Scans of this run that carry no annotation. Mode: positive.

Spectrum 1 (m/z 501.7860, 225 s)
  116.0721   14
  155.0811   15
  183.1497   13
  185.1651   30
  213.1592   21
  217.1330   22
  229.1168   16
  229.1544   100
  230.1568   20
  245.1273   24
  251.1492   14
  263.1316   11
  376.2277   12
  383.2333   49

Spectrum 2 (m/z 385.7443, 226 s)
  120.0779   96
  121.0855   39
  132.0985   100
  183.1484   44
  187.1075   29
  198.1395   34
  199.1421   83
  200.1162   37
  212.1431   59
  215.1431   75
  245.1293   38
  323.0192   28
  331.1403   39
  342.1836   67

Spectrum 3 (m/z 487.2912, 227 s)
  116.0721   45
  188.1475   33
  215.1356   100
  216.1466   23
  229.1052   23
  229.1548   87
  244.1160   21
  257.1254   26
  258.0966   22
  263.1428   23
  273.1499   28
  326.2058   34
  341.1766   23
  485.2872   21

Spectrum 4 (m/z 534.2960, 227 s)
  116.0612   12
  143.0816   14
  195.1089   13
  217.1356   14
  229.1531   75
  245.1124   100
  262.0992   11
  309.1371   15
  342.1635   14
  342.1869   14
  516.2771   12
  517.2775   13
  531.2936   15
  532.2687   11

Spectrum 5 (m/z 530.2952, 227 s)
  116.0738   18
  155.0803   12
  197.1291   11
  215.1369   6
  229.1542   100
  230.1513   9
  244.1299   12
  245.1125   11
  245.1348   11
  270.1652   5
  301.1669   7
  326.2010   5
  399.1917   6
  530.2911   33

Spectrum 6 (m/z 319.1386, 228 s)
  146.0367   5
  160.0442   2
  163.0617   8
  218.1142   2
  231.1231   30
  232.1266   2
  233.1357   9
  277.1288   46
  278.1277   10
  319.1373   100

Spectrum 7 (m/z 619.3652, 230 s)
  132.1007   38
  199.1054   45
  227.1003   94
  229.1557   52
  231.1655   55
  245.1170   100
  312.2336   53
  342.1766   87
  344.1842   85
  345.1845   36
  455.2704   35
  457.2598   85
  458.2694   59
  583.3332   63

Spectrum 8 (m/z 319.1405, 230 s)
  136.0524   24
  147.0735   25
  170.0911   26
  175.1013   27
  191.1507   23
  201.0956   26
  206.1276   25
  213.1476   27
  218.0869   26
  231.1234   73
  233.1792   24
  277.1274   100
  278.1317   44
  319.1411   100

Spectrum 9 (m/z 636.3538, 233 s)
  116.0720   37
  166.0853   100
  171.1496   31
  199.1078   36
  199.1422   82
  227.1068   42
  229.1538   60
  245.1284   29
  255.1119   43
  326.2072   33
  342.1785   29
  455.2499   35
  491.2522   81
  583.3238   40

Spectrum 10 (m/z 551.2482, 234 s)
  183.1510   15
  185.1640   13
  215.1361   17
  229.1533   39
  230.1144   52
  244.1294   13
  245.1131   17
  255.1139   15
  326.2068   22
  337.2277   14
  438.1683   22
  533.2335   16
  548.2719   10
  551.2446   100

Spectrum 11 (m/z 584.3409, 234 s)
  116.0694   11
  211.1432   16
  215.1402   14
  217.1401   11
  225.1576   15
  229.1544   26
  230.1214   13
  241.1527   10
  245.1376   10
  263.1360   43
  326.2064   15
  360.1907   100
  361.1977   18
  584.3432   26

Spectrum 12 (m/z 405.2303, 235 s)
  195.1469   11
  223.1417   32
  227.1044   9
  229.1344   11
  239.1784   8
  243.1445   11
  244.1279   100
  245.1315   16
  245.1733   10
  324.2046   12
  342.2110   17
  370.2084   9
  371.2192   8
  391.2754   12

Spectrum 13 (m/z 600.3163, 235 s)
  183.1492   52
  197.1321   26
  211.1284   32
  215.1323   27
  229.1537   82
  247.1208   100
  263.1448   47
  275.1149   27
  342.1252   26
  344.1866   31
  360.1945   58
  361.1887   24
  485.2499   63
  600.3134   57

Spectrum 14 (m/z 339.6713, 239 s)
  116.0119   18
  116.0719   46
  195.0934   19
  201.0786   22
  212.0567   29
  227.0967   23
  230.0622   21
  231.1237   18
  240.0459   26
  258.0595   96
  260.0456   17
  283.0982   24
  325.1415   100
  338.1482   16

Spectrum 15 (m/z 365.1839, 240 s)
  105.0728   7
  116.0751   7
  120.0693   10
  132.1009   6
  152.0431   6
  166.0859   6
  170.0926   7
  171.1011   8
  189.1426   8
  244.0996   8
  244.1652   8
  261.1606   8
  363.2071   10
  365.1820   100

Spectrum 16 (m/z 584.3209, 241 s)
  183.1495   30
  211.1459   24
  212.1465   15
  230.1170   14
  231.1232   100
  244.1291   12
  259.1175   65
  263.1319   17
  326.2043   84
  327.2109   18
  356.1723   30
  360.1885   16
  469.2557   39
  470.2511   17

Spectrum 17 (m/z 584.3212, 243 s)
  116.0711   30
  197.1633   25
  215.1248   29
  227.1000   42
  228.1016   23
  229.1499   69
  230.1071   40
  231.1168   25
  268.1673   26
  326.2093   51
  331.2030   29
  344.1773   100
  360.1928   35
  469.2495   32

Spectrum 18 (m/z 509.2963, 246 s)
  116.0693   23
  215.1356   15
  229.1559   33
  245.1077   17
  279.1675   10
  281.1487   100
  282.1473   22
  326.1880   14
  366.2117   10
  394.2331   78
  395.2350   35
  399.1522   12
  482.1969   10
  507.1192   14

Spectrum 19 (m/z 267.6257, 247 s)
  90.0560   21
  95.0643   12
  110.0676   22
  156.0758   12
  167.0640   45
  169.0639   12
  185.0704   100
  186.0739   34
  209.1033   21
  213.0681   15
  221.0637   12
  227.1136   13
  251.1479   13
  266.1239   14

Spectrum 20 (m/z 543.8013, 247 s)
  116.0708   100
  117.0744   15
  119.0465   6
  183.1175   9
  183.1464   9
  197.1233   6
  211.1433   6
  229.1534   46
  266.1363   7
  289.1330   7
  310.1414   7
  376.2256   7
  397.2389   6
  505.2659   11

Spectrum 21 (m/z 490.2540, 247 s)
  118.0599   10
  118.0905   9
  132.1048   13
  183.1523   16
  199.1451   13
  229.1531   100
  230.1593   30
  246.1227   11
  342.1640   16
  359.0994   12
  439.6959   10
  441.1094   10
  441.2318   10
  490.2549   16

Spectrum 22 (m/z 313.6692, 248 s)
  116.0676   15
  160.0498   5
  161.0543   4
  178.0611   13
  188.0444   14
  205.0561   6
  206.0568   20
  255.1152   9
  273.1322   100
  274.1346   21
  275.1339   4
  301.1248   30
  302.1267   8

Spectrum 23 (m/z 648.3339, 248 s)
  116.0729   26
  229.1558   100
  230.1152   25
  231.1100   18
  244.1275   53
  245.1185   18
  261.1587   46
  293.1272   23
  295.1259   43
  344.1686   26
  348.1862   20
  360.1913   24
  374.1847   25
  505.2443   20

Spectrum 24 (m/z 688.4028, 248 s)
  183.1478   58
  195.1151   30
  211.1459   69
  227.1052   38
  229.1539   100
  230.1093   43
  244.1254   31
  245.1141   47
  250.1156   44
  326.2088   47
  344.1826   92
  456.2713   30
  460.2546   52
  583.3185   53

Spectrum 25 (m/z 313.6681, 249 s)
  116.0705   46
  117.0731   7
  178.0590   21
  188.0435   12
  200.1664   8
  206.0537   35
  273.1345   100
  274.1407   16
  301.1308   45
  302.1315   5

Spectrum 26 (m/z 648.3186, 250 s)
  137.0825   33
  229.1575   100
  230.1180   37
  244.1272   93
  245.1182   37
  295.1059   81
  322.1162   33
  322.1786   47
  344.1880   35
  438.1780   59
  504.2408   35
  505.2173   37
  505.2598   63
  551.2538   60

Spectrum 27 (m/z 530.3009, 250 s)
  86.0946   14
  116.0727   13
  165.0650   12
  195.0670   13
  223.1163   12
  229.0547   12
  229.1497   100
  230.1573   16
  231.1689   16
  245.1237   19
  273.1243   12
  283.0763   14
  329.1312   12
  530.3019   46

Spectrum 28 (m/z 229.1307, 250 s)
  86.0851   21
  132.1003   19
  169.0725   21
  181.0713   5
  181.1006   17
  184.1323   21
  213.1655   13
  214.1083   21
  229.1275   100

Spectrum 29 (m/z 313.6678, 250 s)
  116.0693   100
  160.0537   24
  178.0646   15
  183.1498   29
  186.0941   8
  188.0422   8
  200.1626   27
  206.0530   15
  211.1409   9
  273.1320   81
  277.2157   9
  295.2327   12
  301.1298   85
  302.1346   10

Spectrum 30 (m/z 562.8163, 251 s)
  171.1573   26
  185.0818   24
  199.1482   38
  227.1041   28
  229.1583   62
  231.1612   20
  231.1826   22
  233.1726   20
  261.1591   26
  344.1779   100
  355.1538   20
  441.1976   20
  455.2534   31
  471.2992   18

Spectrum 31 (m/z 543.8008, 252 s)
  116.0712   100
  132.1016   7
  183.1525   6
  215.1322   4
  229.1560   35
  230.1565   5
  233.1403   21
  261.1360   12
  337.1566   4
  358.1813   9
  420.1719   5
  505.2511   4
  533.2455   5
  541.3497   6

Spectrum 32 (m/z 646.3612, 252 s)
  229.1551   14
  245.1173   5
  259.1818   14
  260.1933   5
  263.1389   37
  264.1428   19
  322.1333   8
  326.2018   8
  360.1909   100
  361.1965   13
  462.2568   6
  532.2758   13
  643.3432   5
  646.3597   31

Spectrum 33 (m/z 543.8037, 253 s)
  116.0511   13
  116.0715   100
  117.0758   8
  132.0997   8
  215.1284   7
  217.1114   10
  229.1556   35
  230.1619   15
  233.1390   28
  239.1348   10
  245.1328   8
  255.1232   11
  261.1333   14
  359.1693   7

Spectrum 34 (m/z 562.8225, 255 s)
  193.0967   45
  199.1433   35
  213.0935   16
  218.1199   17
  221.0950   29
  226.1194   19
  229.1127   18
  229.1536   55
  230.1132   100
  231.1091   19
  245.1141   18
  247.1284   14
  344.1805   35
  447.2210   14

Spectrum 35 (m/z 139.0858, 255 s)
  109.0761   26
  110.0831   8
  120.0329   10
  120.0402   13
  121.0716   10
  139.0894   100

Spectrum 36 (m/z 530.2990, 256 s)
  105.0718   18
  116.0725   17
  187.0468   18
  215.1421   21
  227.1155   22
  229.1518   91
  230.1552   29
  263.1294   22
  271.1379   26
  368.0969   18
  396.2035   19
  527.2848   17
  528.2683   35
  530.2981   100

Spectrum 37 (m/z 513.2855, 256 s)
  160.1102   47
  171.1479   51
  215.1407   100
  216.1423   37
  229.1579   39
  230.1109   22
  230.1543   33
  245.1089   72
  246.1049   21
  273.1969   48
  301.1905   33
  382.1732   22
  400.7495   24
  427.2703   27

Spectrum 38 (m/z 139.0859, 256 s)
  96.0793   9
  139.0882   100

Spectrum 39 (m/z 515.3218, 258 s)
  120.0734   23
  160.1097   35
  161.1164   27
  174.1312   24
  199.1463   23
  215.1404   100
  216.1451   29
  217.1281   25
  229.1529   99
  245.1079   52
  273.1927   89
  301.1877   70
  402.1709   26
  515.3149   30

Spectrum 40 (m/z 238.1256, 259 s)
  109.1018   4
  162.0618   7
  195.0895   9
  205.0611   7
  223.0977   6
  230.0832   9
  238.1242   100

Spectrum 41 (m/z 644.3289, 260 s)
  227.1139   21
  229.1524   100
  230.1139   11
  230.1533   17
  255.1097   37
  263.1316   15
  283.1083   44
  284.1133   14
  326.1994   9
  380.1728   13
  416.1847   10
  466.2501   12
  493.2522   14
  642.3509   11

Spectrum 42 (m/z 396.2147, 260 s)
  116.0696   24
  185.0449   12
  229.1497   100
  231.1206   16
  258.0720   16
  266.1092   13
  301.1298   15
  325.1091   16
  325.1410   56
  326.1439   12
  334.1079   13
  353.1061   13
  353.1334   23
  394.1599   17

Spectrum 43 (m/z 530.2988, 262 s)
  155.0795   13
  194.1105   7
  200.0676   14
  206.0329   7
  229.1542   100
  230.1546   11
  252.1551   6
  255.1103   8
  259.1417   7
  271.1462   9
  273.1080   9
  299.1299   12
  376.2255   10
  530.2993   46

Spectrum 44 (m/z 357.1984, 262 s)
  116.0719   10
  159.1546   13
  167.0627   12
  185.0700   18
  209.0822   13
  228.0777   12
  229.1555   14
  247.1266   28
  264.1142   14
  292.1049   11
  310.1172   100
  311.1225   17
  338.1131   36
  355.1990   14

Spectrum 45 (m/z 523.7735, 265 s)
  167.0809   34
  177.0513   31
  229.1553   100
  230.1411   30
  244.1188   30
  245.1328   44
  262.0648   33
  266.1257   38
  269.1683   29
  273.1235   29
  309.1783   41
  318.1184   33
  383.2093   37
  383.2379   41

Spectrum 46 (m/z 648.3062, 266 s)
  169.1376   13
  201.1254   18
  217.1180   24
  226.1083   15
  229.0991   22
  229.1506   17
  230.1083   14
  269.1851   19
  490.2952   17
  549.3422   14
  573.2619   17
  645.3563   21
  646.2098   14
  648.3021   100

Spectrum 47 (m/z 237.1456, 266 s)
  121.0900   10
  237.1422   100

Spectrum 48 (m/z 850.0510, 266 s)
  211.1464   11
  229.1142   10
  229.1580   11
  230.1188   12
  244.1320   14
  344.1732   20
  359.1320   10
  675.9794   14
  807.8266   10
  807.9955   100
  809.0092   14
  812.3598   10
  848.4236   10
  850.0483   48

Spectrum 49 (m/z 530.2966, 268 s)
  104.0234   26
  126.0893   28
  133.0608   20
  144.0822   18
  154.0861   18
  187.1133   33
  229.1541   100
  230.1493   22
  240.1785   23
  255.1303   21
  255.1485   20
  256.1168   29
  314.1102   25
  530.2895   38

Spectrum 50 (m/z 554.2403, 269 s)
  173.1162   6
  183.1401   8
  185.0713   7
  195.0552   7
  213.0664   10
  229.1213   6
  230.1154   13
  244.1327   6
  264.0323   7
  264.1113   40
  265.1130   11
  292.1077   100
  293.1153   26
  326.2059   12

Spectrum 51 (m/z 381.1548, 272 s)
  105.0338   15
  106.0344   2
  118.0860   4
  164.0547   2
  172.1037   2
  213.0945   2
  229.1485   5
  231.1224   5
  245.1186   3
  251.1305   4
  301.1334   5
  335.0740   2
  350.0990   3
  381.1555   100

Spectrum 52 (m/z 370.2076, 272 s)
  86.1001   5
  160.0511   6
  178.0614   17
  183.1531   10
  206.0296   5
  206.0542   24
  207.0578   6
  211.1415   7
  229.1524   32
  273.0587   7
  273.1333   100
  274.1320   10
  301.1286   24
  302.1388   8

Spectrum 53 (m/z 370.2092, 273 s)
  132.1017   13
  160.0504   6
  183.1538   6
  188.0432   16
  189.0476   9
  206.0564   9
  211.1418   12
  229.1539   100
  230.1576   18
  231.1613   9
  255.1166   5
  273.1346   76
  301.1278   57
  302.1310   19

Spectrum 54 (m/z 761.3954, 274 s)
  124.1201   12
  245.1255   30
  246.1123   12
  251.1397   15
  295.1121   29
  342.2378   13
  344.1779   12
  345.1790   17
  360.1953   23
  497.2792   13
  505.2491   15
  648.3143   12
  758.3975   25
  761.3981   100

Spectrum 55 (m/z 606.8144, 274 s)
  183.1317   15
  213.0726   14
  217.1189   13
  230.1139   100
  231.1165   13
  237.1553   14
  239.2144   12
  252.1366   22
  326.2132   13
  337.2272   46
  365.2128   20
  366.2166   14
  376.2017   12
  472.2539   15

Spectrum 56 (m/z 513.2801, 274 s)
  116.0758   21
  171.1537   35
  229.1599   59
  231.0822   21
  244.1204   22
  245.1143   100
  246.1218   54
  254.0863   27
  255.0871   21
  283.1182   26
  319.0321   21
  455.2522   31
  503.1038   21
  511.2480   23

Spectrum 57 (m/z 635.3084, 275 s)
  175.1566   12
  217.1164   12
  230.1045   20
  261.0914   13
  314.1683   16
  357.1813   100
  358.2415   11
  376.1833   16
  492.2418   11
  520.2459   59
  521.2409   11
  532.2408   10
  632.3349   12
  635.3127   21

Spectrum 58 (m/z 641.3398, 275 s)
  86.0982   5
  209.0982   6
  217.1414   5
  227.1000   12
  229.1513   10
  245.1178   7
  310.1837   8
  311.1886   5
  342.1858   19
  344.1190   6
  344.1799   100
  345.1824   15
  427.2758   6
  583.3079   5

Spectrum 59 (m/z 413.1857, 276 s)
  167.0632   10
  185.0678   27
  187.1343   10
  213.1253   9
  222.1871   9
  230.1402   9
  280.1436   100
  281.0027   9
  298.0928   11
  299.1139   10
  308.1353   15
  308.1615   25
  309.1386   17
  411.2120   10

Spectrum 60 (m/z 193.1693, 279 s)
  107.9562   9
  151.9480   13
  193.1658   100

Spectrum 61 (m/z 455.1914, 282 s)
  167.0598   30
  213.1433   21
  215.1388   25
  231.1281   22
  235.2107   21
  268.2147   23
  280.1420   100
  281.1268   24
  308.0750   24
  308.1400   50
  315.2002   26
  381.1386   20
  439.0542   22
  453.2199   21

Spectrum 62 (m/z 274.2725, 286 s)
  124.9958   5
  197.1802   11
  203.1545   7
  211.9404   9
  230.2497   6
  233.1339   11
  244.1631   3
  274.2699   100

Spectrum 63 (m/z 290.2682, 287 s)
  110.0697   10
  116.0689   15
  150.8989   18
  166.0987   13
  197.1330   7
  203.0770   13
  211.0850   16
  224.1422   12
  242.2494   34
  252.1573   18
  264.1155   9
  273.1284   13
  288.2846   10
  290.2670   100

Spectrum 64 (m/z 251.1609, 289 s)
  134.0102   15
  244.9903   8
  251.1601   100

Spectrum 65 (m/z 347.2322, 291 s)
  110.0723   12
  120.0699   14
  154.1542   12
  158.1126   10
  200.1619   100
  201.1668   10
  223.1511   14
  244.1121   16
  245.1467   10
  251.1266   9
  261.1081   11
  285.0664   15
  328.1952   13
  347.2318   60

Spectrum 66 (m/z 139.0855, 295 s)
  96.0686   13
  109.0763   19
  111.0854   15
  121.0620   3
  139.0846   100

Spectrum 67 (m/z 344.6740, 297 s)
  86.0918   8
  116.0717   100
  117.0726   12
  168.8637   7
  229.1387   9
  234.1442   7
  250.0558   11
  251.2041   9
  252.1390   7
  267.0775   10
  268.0700   26
  331.2344   7
  335.1489   77
  336.1504   25

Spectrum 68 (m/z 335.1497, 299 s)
  95.0834   29
  107.0751   14
  136.0772   50
  137.0743   15
  138.8863   13
  155.1413   23
  165.0552   22
  167.9979   22
  182.0406   29
  182.0816   100
  298.2419   14
  318.2068   12
  328.1102   10
  332.1330   10

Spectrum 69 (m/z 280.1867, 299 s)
  218.1302   9
  251.1556   8
  264.1424   6
  278.1765   6
  278.2318   7
  280.1837   100

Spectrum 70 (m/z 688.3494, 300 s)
  116.0685   13
  183.1519   19
  211.1192   11
  211.1455   14
  250.0615   25
  258.1992   10
  268.0664   25
  326.2046   100
  335.1415   42
  363.1478   32
  364.1578   12
  460.2132   12
  573.2763   54
  688.3520   16

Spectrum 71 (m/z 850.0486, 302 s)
  230.1072   8
  319.9374   13
  320.1305   10
  327.1980   9
  333.1810   8
  344.1751   7
  507.6971   11
  523.9535   9
  524.9589   9
  675.9753   26
  691.8048   8
  807.9991   100
  809.0178   17
  850.0453   42

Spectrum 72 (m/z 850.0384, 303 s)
  227.9066   11
  228.9110   13
  288.0877   10
  289.0045   10
  299.9281   10
  317.9452   8
  350.8307   9
  359.9458   10
  563.9701   11
  675.9905   9
  757.3158   8
  807.8920   14
  808.0030   100
  809.0174   16

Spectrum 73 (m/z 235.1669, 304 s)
  159.0654   26
  235.1638   100

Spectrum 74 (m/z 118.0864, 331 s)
  100.0349   15
  118.0859   100

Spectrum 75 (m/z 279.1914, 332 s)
  106.0563   56
  119.0842   87
  123.1161   71
  180.0763   54
  205.0909   69
  219.1054   77
  233.1304   100
  277.2515   47

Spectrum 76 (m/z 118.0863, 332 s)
  85.9421   16
  118.0855   100

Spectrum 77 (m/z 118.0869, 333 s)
  118.0620   29
  118.0878   100
  118.1989   4

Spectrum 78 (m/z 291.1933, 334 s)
  80.9465   6
  150.9494   8
  175.0123   6
  205.1250   7
  231.9470   5
  269.8465   3
  272.8471   5
  273.1946   8
  291.1903   100

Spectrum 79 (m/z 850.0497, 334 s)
  234.9612   21
  241.9490   12
  247.9276   11
  248.9158   16
  395.2771   14
  431.9425   11
  451.9531   10
  453.8409   13
  458.2715   11
  675.9541   20
  808.0069   100
  809.0171   30
  828.9865   11
  850.0562   45

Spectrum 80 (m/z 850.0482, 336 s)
  173.1174   8
  211.1450   6
  245.9527   10
  246.9178   11
  365.2171   7
  467.3069   11
  655.9513   8
  675.9107   8
  675.9902   19
  808.0043   100
  808.9604   12
  809.0137   17
  828.3926   6
  850.0474   28

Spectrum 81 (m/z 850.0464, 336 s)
  228.9984   13
  237.1199   11
  256.9555   16
  299.9174   18
  379.1522   11
  431.9677   11
  481.9601   14
  523.9178   12
  570.1839   11
  675.9566   21
  697.0540   12
  807.9919   100
  809.0142   18
  850.0479   50

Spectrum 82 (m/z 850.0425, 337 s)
  248.9194   13
  334.1445   14
  431.9675   10
  452.0903   11
  506.1851   10
  515.2385   10
  563.9617   18
  621.0550   10
  675.9818   15
  798.4417   11
  807.9222   10
  808.0008   100
  808.9960   22
  850.0399   45

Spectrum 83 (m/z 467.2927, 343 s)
  117.0903   18
  154.9686   14
  215.0133   15
  252.8569   11
  294.0196   9
  304.2082   8
  367.9029   10
  370.0093   7
  432.2936   8
  438.1777   14
  447.1057   7
  465.1738   9
  465.2851   25
  467.2978   100

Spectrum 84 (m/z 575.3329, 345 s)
  282.2604   12
  283.2920   18
  295.2260   14
  299.1655   100
  299.3139   11
  300.1689   24
  301.1181   14
  331.2041   10
  340.1819   13
  360.0378   11
  365.2319   9
  431.0184   13
  515.9811   11
  527.2738   11

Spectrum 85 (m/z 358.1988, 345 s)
  185.0756   5
  259.1188   20
  267.1950   16
  299.1587   100
  300.1376   11
  300.1633   30
  300.9193   15
  317.1209   13
  338.2556   21

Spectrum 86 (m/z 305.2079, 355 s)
  208.8526   100
  244.1351   58
  247.1655   78
  303.3014   39

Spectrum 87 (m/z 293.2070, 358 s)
  221.1244   10
  233.1158   9
  235.0866   7
  293.2057   100

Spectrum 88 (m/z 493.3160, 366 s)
  118.0872   13
  120.9319   6
  147.0783   11
  172.0539   17
  209.0374   22
  220.8564   20
  309.1354   4
  321.9080   15
  493.3112   100

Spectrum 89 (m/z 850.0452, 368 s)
  176.8737   12
  245.9444   22
  259.9515   14
  287.9937   14
  299.9164   15
  467.0096   14
  538.2369   13
  559.7003   12
  675.8642   13
  675.9801   23
  738.9941   11
  807.9124   19
  808.0022   100
  850.0523   39

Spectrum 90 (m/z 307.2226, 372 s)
  149.1322   49
  192.1017   46
  229.1565   66
  247.9786   53
  287.1631   69
  291.2312   100
  305.1476   73
  305.2341   80

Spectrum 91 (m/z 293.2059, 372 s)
  177.1276   24
  193.0878   12
  233.1256   9
  275.1520   14
  275.1903   12
  291.1942   10
  291.2256   6
  293.2070   100

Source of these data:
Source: Staphylococcus epidermidis
Instrument: maXis
This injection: material: bacterial culture supernatant extract; medium: Tryptic Soy Broth; extract: methanol; setting: healthy human skin isolate
Study: Staphylococcus healthy skin isolates
